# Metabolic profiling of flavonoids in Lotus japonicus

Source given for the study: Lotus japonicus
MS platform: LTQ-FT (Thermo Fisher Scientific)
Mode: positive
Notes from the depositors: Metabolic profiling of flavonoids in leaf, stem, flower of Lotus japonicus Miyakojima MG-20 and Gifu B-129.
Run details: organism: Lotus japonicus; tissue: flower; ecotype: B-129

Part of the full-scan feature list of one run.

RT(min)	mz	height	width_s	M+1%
52.84	308.0022	1.1e5	8	-
52.84	309.9993	1.0e5	7	-
52.84	378.0373	7.3e4	7	-
52.84	532.2822	2.4e4	16	-
52.90	810.3882	2.5e4	5	-
52.94	376.0390	4.6e4	5	22
52.94	260.1136	2.6e4	4	18
52.95	1101.7001	1.0e5	6	74
52.97	818.9959	1.6e5	8	-
52.97	308.0019	1.2e5	6	-
52.97	309.9988	1.1e5	7	-
52.97	531.2823	8.6e4	20	-
52.97	376.0406	7.8e4	13	13
52.97	674.1398	7.6e4	8	-
52.97	260.1143	4.7e4	9	10
52.97	311.9970	3.8e4	15	12
52.97	484.9839	3.5e4	8	-
52.97	1101.7193	3.1e4	6	-
52.97	609.2708	2.9e4	21	24
52.99	322.0366	2.6e4	12	12
53.02	818.9855	1.4e5	12	-
53.02	674.1337	7.0e4	11	-
53.02	672.1374	5.0e4	11	-
53.04	676.1322	3.8e4	19	-
53.04	479.9928	3.3e4	11	-
53.04	380.0345	2.3e4	10	-
53.05	610.2881	1.6e5	17	-
53.12	482.9882	1.6e5	8	-
53.12	818.0097	8.1e4	8	-
53.12	821.0024	4.3e4	3	-
53.12	814.0181	2.3e4	7	-
53.21	812.9954	1.2e5	27	-
53.21	674.1341	7.3e4	10	29
53.21	672.1366	5.0e4	10	35
53.21	820.9836	4.7e4	10	37
53.21	811.9235	4.5e4	10	-
53.21	810.3915	2.7e4	6	82
53.22	482.9840	1.5e5	10	-
53.22	308.0022	1.2e5	7	-
53.22	376.0404	7.5e4	10	-
